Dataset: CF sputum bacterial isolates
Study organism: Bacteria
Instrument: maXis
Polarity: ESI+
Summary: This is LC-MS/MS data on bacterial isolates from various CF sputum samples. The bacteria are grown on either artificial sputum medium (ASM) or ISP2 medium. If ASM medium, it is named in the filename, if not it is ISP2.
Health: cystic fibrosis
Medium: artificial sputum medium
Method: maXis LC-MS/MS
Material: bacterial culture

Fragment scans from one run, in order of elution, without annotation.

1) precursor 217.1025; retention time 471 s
| m/z | RA |
| :--- | :--- |
| 162.0866 | 37 |
| 149.0052 | 100 |
| 130.9777 | 35 |
| 117.0640 | 50 |
| 112.9842 | 39 |
| 109.0910 | 42 |

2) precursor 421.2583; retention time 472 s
| m/z | RA |
| :--- | :--- |
| 421.2527 | 50 |
| 419.2520 | 28 |
| 394.2964 | 26 |
| 385.2000 | 29 |
| 378.1570 | 26 |
| 375.2725 | 28 |
| 363.2265 | 51 |
| 361.2234 | 27 |
| 355.2024 | 36 |
| 347.1753 | 36 |
| 345.1875 | 31 |
| 318.9016 | 34 |
| 305.0221 | 27 |
| 301.1749 | 100 |
| 273.1586 | 28 |
| 222.1095 | 39 |
| 221.0508 | 33 |
| 191.0150 | 28 |
| 186.9725 | 39 |
| 171.0525 | 42 |
| 163.0683 | 60 |
| 159.0763 | 47 |
| 157.0976 | 32 |
| 155.0024 | 37 |
| 153.0497 | 40 |
| 149.0199 | 37 |
| 140.0557 | 31 |
| 133.0236 | 34 |

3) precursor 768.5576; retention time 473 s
| m/z | RA |
| :--- | :--- |
| 708.4815 | 15 |
| 639.1671 | 15 |
| 628.5331 | 37 |
| 627.5859 | 23 |
| 627.5358 | 71 |
| 621.4556 | 15 |
| 583.4669 | 14 |
| 430.3115 | 13 |
| 415.2807 | 14 |
| 414.2701 | 21 |
| 413.2654 | 100 |
| 410.7699 | 13 |
| 410.2580 | 14 |
| 362.2761 | 13 |
| 361.2960 | 16 |
| 341.2999 | 16 |
| 331.2775 | 14 |
| 323.2014 | 15 |
| 304.2102 | 16 |
| 271.2422 | 13 |
| 266.1774 | 13 |
| 262.9252 | 13 |
| 250.1793 | 13 |
| 203.1725 | 13 |
| 194.9955 | 14 |
| 138.8952 | 15 |
| 135.1087 | 16 |
| 133.0789 | 17 |

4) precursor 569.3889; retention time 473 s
| m/z | RA |
| :--- | :--- |
| 567.6082 | 32 |
| 567.2907 | 36 |
| 533.4467 | 40 |
| 422.2441 | 32 |
| 421.2717 | 35 |
| 414.0345 | 32 |
| 392.1984 | 32 |
| 385.1266 | 37 |
| 376.2760 | 49 |
| 367.1699 | 35 |
| 337.2027 | 32 |
| 333.7554 | 42 |
| 332.1798 | 40 |
| 330.1710 | 41 |
| 329.1711 | 55 |
| 327.1570 | 57 |
| 313.1764 | 35 |
| 289.1469 | 37 |
| 284.2925 | 34 |
| 279.1923 | 44 |
| 278.1720 | 35 |
| 277.1764 | 100 |
| 264.2625 | 42 |
| 182.1859 | 41 |
| 179.1719 | 46 |
| 174.0741 | 43 |
| 112.0726 | 39 |
| 102.0496 | 36 |

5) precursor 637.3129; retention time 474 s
| m/z | RA |
| :--- | :--- |
| 637.3093 | 51 |
| 635.3643 | 45 |
| 583.3580 | 34 |
| 582.3013 | 38 |
| 582.2417 | 46 |
| 581.2407 | 100 |
| 539.4372 | 32 |
| 525.1835 | 54 |
| 500.9687 | 32 |
| 469.1269 | 42 |
| 394.0959 | 35 |
| 393.0806 | 34 |
| 381.3099 | 38 |
| 365.1333 | 33 |
| 356.0662 | 33 |
| 323.2195 | 32 |
| 320.1436 | 38 |
| 312.3142 | 32 |
| 288.9103 | 41 |
| 262.1097 | 35 |
| 251.1275 | 32 |
| 248.1413 | 35 |
| 247.2363 | 38 |
| 226.9455 | 32 |
| 205.0999 | 32 |
| 200.9469 | 33 |
| 173.0729 | 38 |
| 151.9047 | 34 |

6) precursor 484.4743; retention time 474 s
| m/z | RA |
| :--- | :--- |
| 484.4678 | 51 |
| 466.4332 | 20 |
| 453.1743 | 28 |
| 449.1218 | 20 |
| 429.2187 | 27 |
| 425.8413 | 29 |
| 387.1949 | 23 |
| 350.1965 | 21 |
| 345.2438 | 22 |
| 323.2302 | 21 |
| 311.2907 | 37 |
| 309.2663 | 24 |
| 308.8745 | 22 |
| 284.2710 | 22 |
| 283.2618 | 45 |
| 282.9021 | 25 |
| 264.2626 | 21 |
| 239.0988 | 22 |
| 229.8561 | 22 |
| 228.2255 | 100 |
| 226.9545 | 25 |
| 213.9901 | 27 |
| 201.2019 | 21 |
| 200.1959 | 62 |
| 197.0793 | 22 |
| 187.1879 | 20 |
| 180.9259 | 23 |
| 146.1006 | 23 |

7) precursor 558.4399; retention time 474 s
| m/z | RA |
| :--- | :--- |
| 558.4315 | 100 |
| 556.5242 | 27 |
| 499.3846 | 31 |
| 379.2691 | 30 |
| 361.1146 | 28 |
| 352.3145 | 25 |
| 350.7776 | 29 |
| 327.1264 | 24 |
| 316.1124 | 26 |
| 288.9222 | 26 |
| 288.1803 | 26 |
| 274.9213 | 25 |
| 269.1362 | 36 |
| 261.2472 | 25 |
| 257.2633 | 37 |
| 256.2610 | 40 |
| 255.0809 | 32 |
| 237.1095 | 30 |
| 229.1960 | 32 |
| 223.0510 | 24 |
| 222.1456 | 29 |
| 215.0829 | 25 |
| 177.1060 | 23 |
| 173.0703 | 25 |
| 133.0836 | 28 |
| 109.1079 | 32 |
| 107.0416 | 23 |
| 101.1351 | 24 |

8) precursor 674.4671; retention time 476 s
| m/z | RA |
| :--- | :--- |
| 670.8593 | 26 |
| 603.3313 | 26 |
| 555.2605 | 26 |
| 547.3333 | 25 |
| 546.2912 | 28 |
| 527.2994 | 72 |
| 496.3510 | 29 |
| 490.2610 | 26 |
| 471.2405 | 100 |
| 458.1842 | 25 |
| 434.1923 | 25 |
| 433.1809 | 86 |
| 415.1686 | 73 |
| 413.2737 | 28 |
| 384.2708 | 24 |
| 379.2423 | 36 |
| 361.2268 | 24 |
| 360.3085 | 29 |
| 349.2354 | 25 |
| 324.1805 | 41 |
| 323.1829 | 58 |
| 319.2603 | 28 |
| 268.1235 | 42 |
| 251.0825 | 26 |
| 229.0777 | 27 |
| 227.9589 | 29 |
| 142.0902 | 27 |
| 124.9930 | 32 |

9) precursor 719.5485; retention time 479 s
| m/z | RA |
| :--- | :--- |
| 717.4667 | 8 |
| 682.4381 | 7 |
| 580.5309 | 11 |
| 579.5298 | 10 |
| 578.5184 | 44 |
| 577.5172 | 100 |
| 522.3253 | 6 |
| 521.7389 | 6 |
| 515.2471 | 6 |
| 430.2867 | 6 |
| 421.2594 | 6 |
| 404.2235 | 6 |
| 382.3011 | 12 |
| 381.2993 | 20 |
| 360.3171 | 9 |
| 339.2873 | 8 |
| 313.2675 | 6 |
| 311.9695 | 6 |
| 308.2951 | 11 |
| 294.9370 | 6 |
| 282.2714 | 6 |
| 279.1831 | 6 |
| 265.2478 | 9 |
| 239.2287 | 6 |
| 184.0685 | 44 |
| 183.0516 | 6 |
| 149.1245 | 6 |
| 137.1235 | 6 |

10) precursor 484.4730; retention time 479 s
| m/z | RA |
| :--- | :--- |
| 484.4718 | 100 |
| 482.5303 | 18 |
| 454.2717 | 20 |
| 438.4177 | 19 |
| 436.2375 | 17 |
| 377.1216 | 17 |
| 311.2945 | 54 |
| 299.1133 | 23 |
| 284.2656 | 23 |
| 283.2647 | 36 |
| 282.2632 | 17 |
| 257.2748 | 17 |
| 256.2622 | 19 |
| 255.2292 | 34 |
| 246.2424 | 17 |
| 241.2163 | 23 |
| 229.2333 | 37 |
| 228.2311 | 46 |
| 228.1488 | 21 |
| 226.2236 | 18 |
| 211.9604 | 18 |
| 200.1939 | 20 |
| 181.1373 | 19 |
| 179.0654 | 17 |
| 173.0807 | 26 |
| 167.0742 | 18 |
| 156.1666 | 18 |
| 143.0766 | 16 |

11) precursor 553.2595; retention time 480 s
| m/z | RA |
| :--- | :--- |
| 553.2599 | 100 |
| 551.6160 | 18 |
| 551.3595 | 28 |
| 550.6194 | 27 |
| 550.3342 | 17 |
| 425.0163 | 16 |
| 411.2845 | 15 |
| 381.3058 | 16 |
| 379.2031 | 16 |
| 369.3231 | 15 |
| 367.1965 | 21 |
| 349.2253 | 15 |
| 331.2270 | 16 |
| 325.2649 | 17 |
| 314.1838 | 16 |
| 314.1127 | 23 |
| 313.1067 | 35 |
| 301.2021 | 16 |
| 276.1530 | 16 |
| 238.1429 | 18 |
| 235.1191 | 17 |
| 230.1516 | 20 |
| 213.0683 | 18 |
| 213.0103 | 15 |
| 208.1369 | 20 |
| 185.0814 | 17 |
| 184.0639 | 15 |
| 171.9413 | 19 |

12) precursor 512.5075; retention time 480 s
| m/z | RA |
| :--- | :--- |
| 512.5060 | 46 |
| 510.2780 | 8 |
| 451.3378 | 8 |
| 451.2998 | 8 |
| 447.4282 | 9 |
| 409.2188 | 8 |
| 407.1448 | 9 |
| 384.0379 | 8 |
| 372.7837 | 8 |
| 330.2101 | 8 |
| 311.2896 | 8 |
| 308.2942 | 8 |
| 285.2697 | 8 |
| 284.2643 | 34 |
| 283.2589 | 54 |
| 282.0894 | 8 |
| 272.9717 | 8 |
| 266.1354 | 13 |
| 257.2619 | 13 |
| 256.2592 | 100 |
| 253.0733 | 8 |
| 248.1206 | 12 |
| 246.0582 | 8 |
| 228.0977 | 8 |
| 223.0954 | 8 |
| 196.0164 | 10 |
| 191.0648 | 9 |
| 114.9150 | 10 |
